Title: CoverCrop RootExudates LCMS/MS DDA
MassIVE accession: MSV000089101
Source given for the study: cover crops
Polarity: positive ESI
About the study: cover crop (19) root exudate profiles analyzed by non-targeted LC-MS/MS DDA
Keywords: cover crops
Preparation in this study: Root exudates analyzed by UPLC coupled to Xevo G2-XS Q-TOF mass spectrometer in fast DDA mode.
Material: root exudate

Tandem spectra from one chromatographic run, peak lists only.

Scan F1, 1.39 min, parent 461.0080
	[268.9730, 100]
	[180.9922, 26]
	[361.9675, 18]
	[197.0454, 15]
	[269.9672, 13]
	[298.9645, 10]
	[225.9793, 9]
	[403.1802, 8]
	[269.0317, 8]
	[387.0745, 7]
	[313.0634, 7]
	[168.9952, 6]
	[260.1034, 6]
	[216.0572, 6]

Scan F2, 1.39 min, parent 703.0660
	[703.0698, 100]
	[511.0183, 68]
	[490.0321, 14]
	[489.0290, 12]
	[627.0304, 11]
	[515.7971, 10]
	[583.9431, 9]
	[542.2462, 7]
	[478.8874, 6]
	[512.9201, 6]
	[473.0600, 6]
	[475.0259, 6]
	[499.0361, 6]
	[685.0739, 6]

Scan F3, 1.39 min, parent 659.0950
	[467.0414, 100]
	[449.0367, 29]
	[467.0664, 22]
	[595.8828, 7]
	[484.1083, 6]
	[275.0004, 4]
	[450.0229, 4]
	[440.5247, 3]
	[449.1443, 3]
	[564.6969, 3]
	[300.1371, 3]
	[337.9518, 3]
	[468.8825, 3]

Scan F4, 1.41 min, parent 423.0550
	[231.0176, 100]
	[231.0285, 23]
	[187.0298, 20]
	[213.0035, 19]
	[154.9649, 14]
	[244.1551, 4]
	[347.0286, 4]
	[154.9579, 3]
	[270.9721, 3]
	[110.9760, 3]
	[115.0030, 2]
	[406.2200, 2]
	[329.0102, 2]

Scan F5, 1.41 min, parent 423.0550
	[231.0190, 100]
	[213.0067, 17]
	[154.9661, 17]
	[244.1569, 14]
	[187.0326, 11]
	[187.0214, 5]
	[270.9802, 4]
	[288.1740, 4]
	[252.9756, 4]
	[110.9822, 4]
	[406.2072, 4]
	[232.0285, 4]
	[110.9729, 3]
	[100.1123, 3]

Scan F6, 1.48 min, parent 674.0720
	[483.0152, 100]
	[465.0085, 15]
	[482.0283, 12]
	[542.9661, 11]
	[519.0524, 10]
	[378.9669, 9]
	[482.0056, 8]
	[386.1617, 7]
	[483.0746, 7]
	[570.9307, 7]
	[409.9780, 6]
	[481.9735, 6]
	[519.9294, 6]
	[185.0469, 6]

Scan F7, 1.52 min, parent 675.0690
	[483.0158, 100]
	[465.0120, 13]
	[482.0158, 12]
	[290.9562, 8]
	[484.0255, 7]
	[466.0027, 6]
	[160.9255, 4]
	[484.0420, 4]
	[628.9813, 4]
	[213.1592, 4]
	[143.1002, 4]
	[651.1011, 3]
	[237.0373, 3]
	[308.9620, 3]

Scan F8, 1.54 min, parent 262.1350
	[244.1565, 100]
	[144.0667, 28]
	[97.0289, 16]
	[96.0453, 15]
	[226.1478, 14]
	[245.1544, 11]
	[112.1106, 8]
	[130.0482, 5]
	[145.0532, 5]
	[115.0426, 4]
	[96.0515, 4]
	[112.1160, 4]
	[162.0780, 3]
	[127.0452, 3]

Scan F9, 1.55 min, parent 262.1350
	[244.1556, 100]
	[144.0644, 18]
	[96.0485, 17]
	[162.0774, 17]
	[97.0304, 16]
	[226.1432, 11]
	[127.0392, 10]
	[245.1540, 9]
	[162.0842, 7]
	[115.0412, 7]
	[126.0544, 5]
	[127.0468, 5]
	[142.1252, 4]
	[96.0418, 4]

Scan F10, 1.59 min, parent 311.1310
	[100.1114, 100]
	[100.1169, 31]
	[101.1225, 12]
	[83.0860, 12]
	[228.0981, 10]
	[246.1185, 9]
	[163.0398, 8]
	[147.0858, 7]
	[83.0919, 7]
	[138.9700, 7]
	[154.9826, 7]
	[133.0947, 6]
	[114.9824, 6]
	[115.0849, 6]

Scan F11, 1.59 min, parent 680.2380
	[416.9622, 100]
	[512.9014, 82]
	[479.0579, 55]
	[661.0987, 53]
	[561.8124, 51]
	[633.0671, 49]
	[429.1408, 47]
	[643.9877, 47]
	[544.9941, 43]
	[444.8155, 41]
	[447.1474, 41]
	[535.8721, 41]
	[461.1233, 39]
	[274.0940, 37]

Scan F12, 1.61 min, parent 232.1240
	[214.1432, 100]
	[132.0673, 53]
	[114.0584, 39]
	[85.0295, 19]
	[72.0418, 14]
	[60.0442, 8]
	[72.0468, 7]
	[112.1121, 6]
	[110.0943, 6]
	[215.1384, 5]
	[110.9758, 5]
	[196.1322, 5]
	[84.0829, 4]
	[86.0620, 4]

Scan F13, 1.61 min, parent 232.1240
	[214.1418, 100]
	[132.0653, 47]
	[214.1563, 25]
	[114.0531, 18]
	[72.0463, 16]
	[83.0862, 11]
	[85.0263, 9]
	[215.1530, 7]
	[85.0324, 6]
	[102.0550, 6]
	[112.1108, 5]
	[85.0370, 5]
	[209.0575, 4]
	[137.0640, 3]

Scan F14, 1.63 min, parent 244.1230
	[97.0298, 100]
	[96.0464, 66]
	[144.0636, 35]
	[84.0473, 35]
	[115.0380, 34]
	[69.0328, 31]
	[112.1122, 31]
	[115.0439, 27]
	[96.0502, 24]
	[85.0274, 22]
	[178.1283, 17]
	[84.0428, 13]
	[126.0508, 13]
	[72.0466, 11]

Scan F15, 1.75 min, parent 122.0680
	[107.0730, 100]
	[77.0368, 38]
	[106.0631, 36]
	[79.0584, 32]
	[120.0827, 28]
	[78.0434, 16]
	[107.0640, 15]
	[95.0685, 12]
	[51.0210, 11]
	[81.0658, 10]
	[80.0505, 9]
	[119.0772, 9]
	[79.0508, 8]
	[81.0386, 8]

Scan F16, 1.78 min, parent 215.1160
	[114.0930, 100]
	[113.1084, 59]
	[88.0414, 19]
	[156.1196, 13]
	[72.0464, 9]
	[88.0374, 9]
	[115.0872, 7]
	[74.0236, 6]
	[70.0311, 6]
	[156.1079, 6]
	[173.1378, 6]
	[72.0824, 6]
	[83.0883, 6]
	[117.0500, 5]

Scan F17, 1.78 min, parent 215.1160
	[114.0919, 100]
	[113.1092, 26]
	[156.1151, 20]
	[115.0915, 15]
	[115.0817, 12]
	[55.0560, 8]
	[156.1243, 7]
	[173.1444, 6]
	[102.0958, 6]
	[116.0328, 4]
	[88.0354, 4]
	[88.0406, 4]
	[156.1048, 4]
	[73.0413, 4]

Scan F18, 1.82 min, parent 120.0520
	[77.0397, 100]
	[103.0567, 73]
	[103.0509, 38]
	[91.0534, 23]
	[104.0609, 16]
	[118.0604, 13]
	[94.0708, 11]
	[91.0592, 10]
	[78.0381, 8]
	[50.0165, 7]
	[65.0338, 5]
	[118.0749, 5]

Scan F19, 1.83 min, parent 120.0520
	[77.0391, 100]
	[103.0552, 91]
	[91.0522, 23]
	[102.0512, 10]
	[104.0577, 7]
	[102.0441, 6]
	[60.9879, 6]
	[91.0617, 6]

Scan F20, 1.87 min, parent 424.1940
	[244.1552, 100]
	[406.2042, 60]
	[388.2195, 10]
	[407.2126, 9]
	[245.1588, 8]
	[262.1640, 7]
	[117.1040, 6]
	[108.0492, 5]
	[329.0472, 5]
	[336.9474, 5]
	[228.1587, 4]
	[153.0295, 4]
	[340.1657, 4]
	[110.0779, 4]

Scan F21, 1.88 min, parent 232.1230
	[214.1445, 100]
	[132.0660, 42]
	[114.0562, 41]
	[85.0277, 15]
	[72.0452, 15]
	[83.0856, 8]
	[55.0552, 7]
	[215.1473, 4]
	[83.0904, 4]
	[60.0451, 4]
	[196.1354, 4]
	[85.0339, 3]
	[100.1161, 3]
	[215.1577, 2]

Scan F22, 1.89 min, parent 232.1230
	[214.1452, 100]
	[132.0656, 33]
	[114.0555, 29]
	[72.0450, 20]
	[83.0868, 12]
	[85.0302, 10]
	[215.1466, 7]
	[114.0630, 5]
	[55.0544, 4]
	[83.0922, 3]
	[60.0467, 3]
	[97.0302, 3]
	[133.0694, 2]
	[86.0580, 2]

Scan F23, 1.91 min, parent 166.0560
	[103.0550, 100]
	[120.0811, 74]
	[84.9616, 14]
	[77.0410, 13]
	[91.0556, 8]
	[121.0862, 6]
	[104.0579, 3]
	[79.0525, 2]
	[121.0930, 2]
	[124.0750, 2]

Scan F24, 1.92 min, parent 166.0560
	[103.0569, 100]
	[120.0813, 95]
	[84.9601, 19]
	[77.0385, 9]
	[79.0562, 9]
	[121.0895, 7]
	[93.0723, 5]
	[104.0562, 5]
	[91.0521, 4]
	[119.0755, 4]
	[118.0649, 3]
	[77.0428, 3]
	[121.0829, 3]
	[93.0661, 2]

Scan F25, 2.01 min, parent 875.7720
	[875.7621, 100]
	[653.1892, 19]
	[479.1203, 18]
	[163.0616, 17]
	[470.1624, 13]
	[722.7087, 13]
	[764.0139, 12]
	[307.0966, 12]
	[85.0362, 11]
	[539.1605, 11]
	[642.1689, 10]
	[145.0548, 9]
	[173.0186, 9]
	[405.0609, 9]

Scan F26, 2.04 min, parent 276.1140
	[96.0450, 100]
	[158.0433, 80]
	[240.1224, 63]
	[258.1353, 33]
	[97.0299, 18]
	[178.1274, 18]
	[83.0898, 15]
	[176.0571, 15]
	[196.1448, 14]
	[258.1610, 12]
	[112.1127, 11]
	[147.0375, 9]
	[188.0295, 7]
	[260.1760, 7]

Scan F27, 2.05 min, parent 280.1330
	[202.0523, 100]
	[201.0438, 29]
	[201.0553, 24]
	[199.0690, 9]
	[147.0623, 8]
	[244.1588, 8]
	[178.1235, 7]
	[177.0898, 7]
	[116.0332, 7]
	[173.0542, 6]
	[220.9275, 6]
	[110.0717, 6]
	[217.1058, 6]
	[101.9960, 6]

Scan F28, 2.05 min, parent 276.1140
	[96.0457, 100]
	[158.0456, 82]
	[240.1248, 58]
	[258.1404, 57]
	[259.1360, 30]
	[178.1323, 30]
	[158.0393, 28]
	[176.0563, 24]
	[97.0302, 23]
	[258.1501, 17]
	[112.1094, 12]
	[242.1262, 11]
	[97.0501, 11]
	[122.0323, 11]

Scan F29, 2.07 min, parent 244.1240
	[96.0449, 100]
	[114.0916, 76]
	[97.0300, 52]
	[100.1130, 37]
	[144.0682, 35]
	[226.1422, 20]
	[115.0378, 14]
	[127.0396, 14]
	[162.0821, 14]
	[85.0306, 11]
	[69.0343, 10]
	[112.1125, 10]
	[144.0617, 10]
	[149.1215, 9]

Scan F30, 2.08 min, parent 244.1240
	[96.0458, 100]
	[114.0906, 76]
	[144.0669, 53]
	[97.0275, 42]
	[226.1454, 26]
	[115.0398, 23]
	[114.0995, 23]
	[83.0869, 22]
	[100.1160, 17]
	[84.0489, 14]
	[112.1183, 13]
	[162.0770, 13]
	[99.0460, 12]
	[131.1134, 12]

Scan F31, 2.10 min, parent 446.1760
	[305.0861, 100]
	[343.1401, 24]
	[305.1103, 17]
	[238.0912, 16]
	[344.1421, 14]
	[404.1661, 10]
	[426.9673, 9]
	[174.0840, 8]
	[254.0708, 8]
	[262.0909, 8]
	[428.1923, 7]
	[430.1182, 7]
	[175.1133, 7]
	[428.2116, 7]

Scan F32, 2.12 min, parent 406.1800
	[244.1551, 100]
	[144.0697, 17]
	[245.1627, 10]
	[226.1458, 9]
	[112.1138, 7]
	[245.1507, 6]
	[144.0612, 6]
	[213.1387, 5]
	[406.1767, 4]
	[162.0761, 4]
	[127.0426, 3]
	[178.1239, 3]
	[203.9697, 3]
	[84.0428, 2]

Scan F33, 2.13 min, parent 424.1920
	[244.1544, 100]
	[406.2084, 25]
	[226.1444, 10]
	[388.1954, 4]
	[245.1650, 4]
	[407.2119, 3]
	[245.1530, 3]
	[262.1609, 2]

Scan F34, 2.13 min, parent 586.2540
	[568.2646, 100]
	[244.1521, 47]
	[262.1667, 20]
	[569.2636, 20]
	[407.2198, 10]
	[569.2837, 9]
	[406.2148, 8]
	[226.1493, 7]
	[178.1220, 5]
	[245.1546, 5]
	[208.1397, 4]
	[245.1630, 4]
	[97.0306, 3]
	[245.1746, 3]

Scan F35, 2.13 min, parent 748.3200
	[730.3174, 100]
	[748.3246, 93]
	[730.2877, 35]
	[731.3213, 25]
	[262.1673, 21]
	[618.2680, 17]
	[553.7162, 17]
	[262.1746, 8]
	[453.0129, 8]
	[312.1091, 7]
	[487.9689, 7]
	[85.0263, 6]
	[253.0743, 6]
	[539.0946, 6]

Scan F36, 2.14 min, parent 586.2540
	[568.2593, 100]
	[244.1560, 87]
	[262.1706, 18]
	[569.2683, 18]
	[406.2052, 13]
	[568.2894, 12]
	[569.2471, 9]
	[406.2188, 9]
	[551.2555, 8]
	[245.1628, 7]
	[226.1575, 6]
	[227.1516, 4]
	[551.1613, 4]
	[550.2525, 4]

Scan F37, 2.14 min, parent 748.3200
	[748.3220, 100]
	[730.3247, 57]
	[731.3168, 27]
	[730.2906, 25]
	[611.2067, 12]
	[568.2888, 11]
	[285.1182, 10]
	[705.2853, 9]
	[244.1542, 9]
	[245.1504, 9]
	[399.7837, 6]
	[546.0591, 5]
	[535.1328, 5]
	[476.6548, 5]

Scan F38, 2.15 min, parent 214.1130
	[114.0556, 100]
	[72.0451, 79]
	[132.0668, 58]
	[85.0294, 54]
	[83.0847, 40]
	[83.0899, 18]
	[110.0965, 12]
	[196.1345, 11]
	[115.0411, 10]
	[86.0633, 9]
	[55.0545, 9]
	[196.1275, 6]
	[116.0739, 5]
	[98.0995, 5]

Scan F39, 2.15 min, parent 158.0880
	[55.0543, 100]
	[83.0853, 85]
	[83.0916, 68]
	[53.0375, 14]
	[98.0650, 8]
	[72.9403, 7]
	[70.0656, 7]
	[112.9978, 7]
	[117.9010, 6]
	[111.0432, 5]
	[116.0587, 4]
	[53.0414, 4]
	[72.9913, 4]
	[76.0467, 4]

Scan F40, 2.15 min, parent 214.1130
	[114.0553, 100]
	[83.0863, 69]
	[72.0463, 54]
	[85.0280, 48]
	[132.0656, 33]
	[132.0718, 24]
	[55.0527, 12]
	[96.0456, 11]
	[115.0392, 10]
	[98.9901, 8]
	[96.0539, 7]
	[155.0710, 7]
	[196.1364, 7]
	[86.0624, 6]

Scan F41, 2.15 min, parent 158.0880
	[55.0532, 100]
	[83.0839, 82]
	[83.0898, 39]
	[76.0463, 10]
	[98.0651, 8]
	[71.0600, 6]
	[115.0511, 6]
	[143.0782, 6]
	[72.9907, 6]
	[56.0568, 5]
	[72.9846, 5]

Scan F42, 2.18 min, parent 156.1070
	[111.0448, 100]
	[83.0134, 29]
	[65.0487, 17]
	[55.0547, 13]
	[101.0453, 12]
	[128.0622, 10]
	[83.0873, 9]
	[81.0462, 6]
	[65.0380, 6]
	[115.0616, 5]
	[57.0323, 5]
	[99.0073, 5]
	[120.0787, 5]
	[77.0416, 5]

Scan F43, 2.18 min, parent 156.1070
	[111.0456, 100]
	[111.0396, 42]
	[74.0615, 25]
	[83.0860, 17]
	[93.0374, 13]
	[55.0528, 11]
	[56.0493, 9]
	[78.0459, 7]
	[83.0469, 7]
	[84.0212, 6]
	[130.0703, 6]
	[55.0588, 6]
	[74.0559, 6]
	[98.1359, 5]

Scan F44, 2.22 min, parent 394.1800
	[244.1548, 100]
	[226.1395, 15]
	[214.1443, 14]
	[376.1952, 13]
	[376.2089, 9]
	[245.1551, 8]
	[377.2066, 7]
	[232.1576, 6]
	[172.0936, 5]
	[245.1640, 4]
	[281.0428, 4]
	[186.1390, 4]
	[85.0180, 4]
	[303.0698, 4]

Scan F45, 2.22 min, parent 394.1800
	[244.1555, 100]
	[376.1998, 22]
	[226.1438, 18]
	[214.1469, 13]
	[262.1683, 9]
	[214.1369, 8]
	[245.1553, 6]
	[233.0978, 5]
	[73.0317, 5]
	[232.1528, 5]
	[267.1743, 5]
	[120.0836, 4]
	[232.1656, 4]
	[129.1069, 4]

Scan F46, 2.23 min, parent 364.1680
	[214.1445, 100]
	[346.1887, 29]
	[232.1539, 16]
	[132.0678, 9]
	[196.1360, 8]
	[215.1499, 8]
	[232.1698, 5]
	[347.1921, 3]
	[347.1801, 3]
	[164.0412, 2]
	[175.0470, 2]

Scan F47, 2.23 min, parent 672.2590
	[654.2607, 100]
	[655.2604, 31]
	[232.1593, 12]
	[214.1494, 11]
	[214.1387, 4]
	[99.0514, 4]
	[233.1624, 4]
	[217.0711, 3]
	[157.0470, 3]
	[655.3034, 2]

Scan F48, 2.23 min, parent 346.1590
	[214.1432, 100]
	[113.0739, 16]
	[145.0216, 15]
	[114.0570, 13]
	[188.1351, 12]
	[151.0836, 12]
	[203.8828, 11]
	[218.0424, 11]
	[215.1474, 10]
	[112.1137, 10]
	[149.0298, 9]
	[170.0891, 9]
	[229.1207, 9]
	[96.0547, 8]

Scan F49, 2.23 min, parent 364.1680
	[214.1449, 100]
	[346.1857, 18]
	[232.1568, 15]
	[132.0646, 10]
	[215.1481, 8]
	[196.1329, 6]
	[132.0726, 4]
	[196.1424, 3]
	[347.1920, 3]
	[233.1668, 2]
	[290.1576, 2]
	[73.0315, 2]

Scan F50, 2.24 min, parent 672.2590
	[654.2632, 100]
	[655.2618, 28]
	[214.1501, 22]
	[232.1541, 20]
	[214.1392, 17]
	[346.1885, 7]
	[273.0624, 5]
	[364.2063, 4]
	[655.2926, 3]
	[330.1889, 2]
	[233.1584, 2]

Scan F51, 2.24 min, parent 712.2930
	[712.3036, 100]
	[244.1580, 13]
	[406.2098, 9]
	[504.1888, 4]
	[686.0629, 3]
	[179.0589, 3]
	[295.0989, 3]
	[582.5898, 3]
	[383.1335, 2]
	[538.7991, 2]
	[414.0536, 2]
	[569.1462, 2]
	[579.1502, 2]
	[414.0033, 2]

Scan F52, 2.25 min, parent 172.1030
	[55.0559, 100]
	[83.0880, 88]
	[55.0610, 32]
	[72.0474, 17]
	[90.0593, 16]
	[112.1213, 14]
	[112.9564, 12]
	[89.9453, 12]
	[90.0659, 11]
	[104.0515, 10]
	[113.9645, 10]
	[84.9582, 8]
	[116.0489, 8]
	[127.0515, 7]

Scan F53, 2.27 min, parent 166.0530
	[84.9594, 100]
	[84.9686, 41]
	[120.0834, 32]
	[94.0407, 17]
	[80.0542, 14]
	[108.0521, 11]
	[108.0908, 10]
	[95.0641, 10]
	[84.9349, 9]
	[122.0337, 8]
	[122.0552, 7]
	[79.0596, 7]
	[93.0694, 7]
	[106.0668, 7]

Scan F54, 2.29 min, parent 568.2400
	[550.2503, 100]
	[178.1229, 41]
	[244.1551, 38]
	[226.1460, 16]
	[551.2480, 12]
	[388.1966, 12]
	[262.1660, 12]
	[208.1392, 6]
	[551.2744, 4]
	[228.1683, 3]
	[245.1511, 3]
	[370.1860, 3]
	[96.0459, 3]
	[179.1209, 2]

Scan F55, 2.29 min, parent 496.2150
	[214.1443, 100]
	[478.2387, 74]
	[478.2180, 37]
	[232.1627, 31]
	[232.1512, 24]
	[479.2418, 17]
	[215.1469, 16]
	[346.1844, 9]
	[115.0392, 7]
	[347.1946, 6]
	[97.0334, 5]
	[233.1556, 5]
	[271.0732, 5]
	[235.0916, 4]

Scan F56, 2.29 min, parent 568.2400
	[550.2494, 100]
	[178.1233, 45]
	[244.1534, 23]
	[551.2532, 21]
	[226.1460, 10]
	[388.1987, 6]
	[262.1601, 6]
	[208.1364, 5]
	[551.2888, 4]
	[245.1546, 3]
	[112.1092, 3]
	[179.1301, 3]
	[227.1512, 2]
	[370.2001, 2]

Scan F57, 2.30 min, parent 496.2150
	[214.1451, 100]
	[478.2318, 71]
	[232.1548, 27]
	[479.2384, 19]
	[232.1655, 10]
	[346.1860, 9]
	[215.1457, 9]
	[479.2181, 4]
	[364.1973, 4]
	[271.0624, 4]
	[271.0760, 3]
	[276.0945, 3]
	[244.1082, 3]
	[97.0303, 2]

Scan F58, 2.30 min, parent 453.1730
	[227.1053, 100]
	[116.0695, 44]
	[116.0762, 23]
	[209.0955, 9]
	[228.1027, 7]
	[181.0935, 5]
	[173.0799, 2]
	[324.8957, 2]
	[116.0301, 2]
	[199.9809, 2]

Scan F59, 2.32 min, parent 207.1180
	[84.9604, 100]
	[105.0730, 62]
	[120.0799, 46]
	[103.0609, 29]
	[148.0818, 28]
	[120.0881, 17]
	[125.0742, 15]
	[103.0501, 15]
	[106.0647, 15]
	[91.0531, 14]
	[130.0640, 11]
	[111.0936, 10]
	[117.0685, 10]
	[149.0636, 10]

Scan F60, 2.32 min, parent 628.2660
	[610.2750, 100]
	[232.1544, 41]
	[214.1453, 39]
	[610.2526, 38]
	[611.2700, 25]
	[214.1373, 12]
	[346.1839, 8]
	[115.0463, 7]
	[232.1692, 7]
	[364.2026, 6]
	[543.1705, 6]
	[478.2470, 5]
	[330.1949, 5]
	[347.1958, 5]
